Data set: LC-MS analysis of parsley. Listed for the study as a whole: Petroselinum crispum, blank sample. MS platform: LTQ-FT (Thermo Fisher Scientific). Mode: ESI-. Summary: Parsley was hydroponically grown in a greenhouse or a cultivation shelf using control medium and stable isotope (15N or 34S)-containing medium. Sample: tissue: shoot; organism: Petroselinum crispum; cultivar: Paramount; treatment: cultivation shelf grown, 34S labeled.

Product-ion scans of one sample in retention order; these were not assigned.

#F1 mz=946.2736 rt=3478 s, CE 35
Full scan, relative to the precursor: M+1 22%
[547.492,100], [713.520,68], [914.331,63], [902.535,51], [513.368,50], [569.296,50], [882.366,48], [551.366,47], [545.149,45], [643.296,40], [818.546,38], [801.758,34], [687.607,31], [605.361,31], [748.635,30], [808.338,29], [901.410,29], [637.331,28]

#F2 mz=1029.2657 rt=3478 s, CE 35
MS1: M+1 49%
[987.428,100], [1013.359,52], [1012.538,49], [559.315,47], [986.538,37], [723.078,37], [566.932,33], [929.634,29], [619.745,28], [871.247,26], [677.405,24], [481.426,23], [384.062,21], [822.158,19], [684.300,18], [854.368,17], [717.409,17], [808.431,17]

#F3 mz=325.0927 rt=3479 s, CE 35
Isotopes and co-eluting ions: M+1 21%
[163.058,100], [118.973,53], [160.941,49], [307.231,14], [158.853,11], [100.929,11], [112.882,9], [289.171,6], [142.932,4], [124.996,2]

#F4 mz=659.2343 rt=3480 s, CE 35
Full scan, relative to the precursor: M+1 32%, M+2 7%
[627.313,100], [583.394,88], [541.406,3], [615.246,3], [539.411,2]

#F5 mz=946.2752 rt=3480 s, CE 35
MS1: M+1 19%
[931.585,100], [718.805,50], [867.499,49], [928.505,28], [341.349,26], [727.573,24], [773.413,23], [901.869,19], [526.016,19], [545.046,18], [885.939,18], [885.329,18], [765.246,14], [400.407,12], [672.444,11], [409.227,9], [823.633,8], [584.854,7]

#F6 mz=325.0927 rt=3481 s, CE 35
[162.983,100], [119.030,51], [161.038,40], [112.946,13], [307.363,10], [100.913,10], [158.987,7], [281.222,5], [289.205,5], [182.939,3], [255.156,3], [125.047,3], [306.296,2]

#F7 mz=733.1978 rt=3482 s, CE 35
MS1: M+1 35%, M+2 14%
[689.238,100], [599.173,16], [569.003,10], [714.894,8], [611.493,6], [710.815,6], [584.516,5], [657.740,5], [585.261,5], [647.190,4], [697.256,4], [637.211,4], [593.536,3], [383.034,3], [701.532,3], [673.190,3], [687.966,3], [600.957,2]

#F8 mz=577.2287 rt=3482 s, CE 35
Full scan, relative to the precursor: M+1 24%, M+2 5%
[559.413,100], [531.459,61], [517.362,38], [174.941,12], [541.139,12], [515.298,10], [533.351,9], [337.207,9], [172.947,7], [319.022,7], [256.994,5], [233.214,5], [558.536,5], [491.120,4], [497.347,4], [401.227,4], [355.440,4], [475.767,4]

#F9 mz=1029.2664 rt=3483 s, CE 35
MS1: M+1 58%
[987.441,100], [986.624,45], [644.034,9], [1012.831,9], [546.672,8], [587.471,7], [747.172,6], [988.988,6], [774.505,6], [917.636,5], [720.130,4], [627.401,3], [508.126,3], [787.128,3], [995.759,2], [867.758,2]

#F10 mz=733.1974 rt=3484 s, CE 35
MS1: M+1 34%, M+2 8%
[689.352,100], [715.449,12], [688.695,10], [599.080,9], [687.348,6], [647.015,4], [643.380,4], [308.103,3], [584.109,3], [462.966,3], [673.088,3], [612.483,3], [639.020,2], [624.644,2], [545.113,2], [701.366,2], [717.327,2], [387.059,2]

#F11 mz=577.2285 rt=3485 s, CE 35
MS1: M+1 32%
[559.332,100], [531.291,65], [517.350,48], [459.233,37], [497.461,28], [174.907,25], [401.212,17], [541.445,11], [214.938,11], [515.402,10], [173.000,10], [193.129,9], [191.029,8], [547.178,7], [516.657,5], [471.575,4], [457.288,4], [414.364,3]

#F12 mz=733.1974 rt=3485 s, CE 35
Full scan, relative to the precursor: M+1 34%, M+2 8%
[690.433,100], [689.828,42], [718.521,22], [600.188,17], [587.271,14], [701.234,12], [547.166,11], [327.272,11], [716.458,11], [673.342,9], [330.281,9], [680.341,8], [672.276,8], [721.612,7], [691.654,7], [252.307,6], [332.270,5], [375.308,4]

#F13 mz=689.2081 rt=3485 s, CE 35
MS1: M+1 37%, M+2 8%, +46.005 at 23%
[587.240,100], [605.313,5]

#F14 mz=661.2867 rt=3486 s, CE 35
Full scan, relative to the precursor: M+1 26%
[629.344,100], [611.328,11], [643.414,9], [504.368,6], [601.311,5], [585.432,5], [628.323,5], [569.411,3], [584.544,3]

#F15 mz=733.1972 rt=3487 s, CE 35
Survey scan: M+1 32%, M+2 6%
[689.227,100], [688.625,10], [715.148,5], [525.369,5], [599.215,4], [686.578,4], [515.553,3], [697.520,3], [647.211,2], [633.216,2], [687.541,2]

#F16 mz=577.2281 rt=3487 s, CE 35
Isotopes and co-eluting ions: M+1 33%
[517.133,100], [559.315,69], [459.369,35], [541.183,18], [531.299,16], [401.219,9], [190.948,9], [175.104,9], [497.318,8], [337.115,8], [515.333,7], [387.221,6], [215.132,5], [499.273,5], [238.986,4], [373.404,4], [193.053,4], [461.336,4]

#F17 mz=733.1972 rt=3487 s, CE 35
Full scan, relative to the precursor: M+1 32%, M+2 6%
[690.399,100], [689.418,57], [572.315,33], [347.241,28], [716.454,27], [714.658,23], [687.597,22], [559.397,21], [377.960,20], [597.276,17], [472.248,16], [653.400,15], [587.220,15], [644.317,13], [497.470,13], [263.142,13], [715.571,12], [315.113,12]

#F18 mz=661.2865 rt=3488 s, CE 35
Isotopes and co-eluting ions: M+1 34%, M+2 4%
[629.339,100], [611.295,10], [643.349,9], [504.305,7], [601.428,6], [585.407,3], [569.397,3]

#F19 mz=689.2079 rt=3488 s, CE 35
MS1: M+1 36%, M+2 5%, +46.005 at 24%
[587.261,100], [605.258,5]

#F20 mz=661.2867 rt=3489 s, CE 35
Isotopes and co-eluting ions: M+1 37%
[629.389,100], [611.356,10], [643.367,9], [601.444,7], [504.354,5], [585.491,3], [569.341,3]

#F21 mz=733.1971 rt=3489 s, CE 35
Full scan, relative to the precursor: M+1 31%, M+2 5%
[560.306,100], [630.982,63], [689.440,49], [690.411,45], [463.108,32], [643.092,30], [635.902,28], [716.341,25], [615.522,23], [646.524,21], [648.377,21], [303.054,19], [658.381,18], [584.652,18], [715.192,16], [591.335,16], [563.424,16], [721.735,15]

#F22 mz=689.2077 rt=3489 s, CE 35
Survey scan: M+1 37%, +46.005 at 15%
[587.244,100], [605.223,4]

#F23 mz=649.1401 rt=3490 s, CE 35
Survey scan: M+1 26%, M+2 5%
[605.205,100], [631.377,60], [617.469,45], [547.430,36], [563.147,35], [630.390,23], [587.157,23], [588.285,17], [632.893,17], [613.189,16], [543.348,15], [615.202,14], [417.409,14], [586.091,12], [515.411,11], [498.299,10], [516.492,9], [616.054,8]

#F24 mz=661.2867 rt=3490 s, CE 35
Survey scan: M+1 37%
[629.371,100], [630.359,60], [643.294,12], [611.369,11], [601.360,8], [504.306,7], [612.417,7], [644.369,6], [505.324,3], [602.393,3], [585.375,3], [569.441,2], [586.421,2]

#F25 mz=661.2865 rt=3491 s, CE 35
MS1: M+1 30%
[630.366,100], [629.378,73], [612.399,12], [644.300,10], [611.349,9], [643.261,8], [601.435,7], [602.435,6], [504.266,5], [505.353,5], [570.361,3], [586.453,3], [585.473,3], [569.333,2]

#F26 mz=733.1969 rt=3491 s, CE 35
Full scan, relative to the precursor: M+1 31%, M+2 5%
[690.772,100], [647.223,83], [691.396,77], [717.264,76], [703.410,45], [719.287,41], [699.309,38], [589.364,29], [716.139,27], [561.556,25], [701.119,24], [559.570,17], [548.218,17], [647.978,16], [588.254,16], [571.202,15], [649.437,15], [338.985,13]

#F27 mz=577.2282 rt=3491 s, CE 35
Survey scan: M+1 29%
[559.279,100], [517.379,50], [560.379,23], [518.383,22], [191.078,15], [337.221,15], [175.002,12], [401.185,11], [459.345,9], [531.292,9], [541.259,6], [457.381,5], [235.013,5], [215.207,5], [173.093,5], [534.325,5], [402.228,5], [460.372,5]

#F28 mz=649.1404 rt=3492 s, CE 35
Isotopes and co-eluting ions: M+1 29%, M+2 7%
[605.333,100], [604.434,43], [631.247,41], [563.277,29], [630.318,27], [511.291,19], [257.325,14], [480.224,13], [602.618,13], [468.471,12], [569.428,12], [528.274,11], [284.003,10], [522.763,9], [617.233,9], [261.305,8], [587.072,8], [547.439,8]

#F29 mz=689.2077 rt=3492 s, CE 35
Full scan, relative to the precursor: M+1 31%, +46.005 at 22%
[587.272,100], [588.239,70], [605.219,4], [606.290,3]

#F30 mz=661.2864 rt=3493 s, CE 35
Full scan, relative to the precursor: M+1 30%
[629.388,100], [630.369,47], [643.333,12], [611.460,11], [601.393,7], [504.335,7], [612.413,5], [644.395,5], [602.479,3], [505.412,2], [569.399,2], [585.424,2]
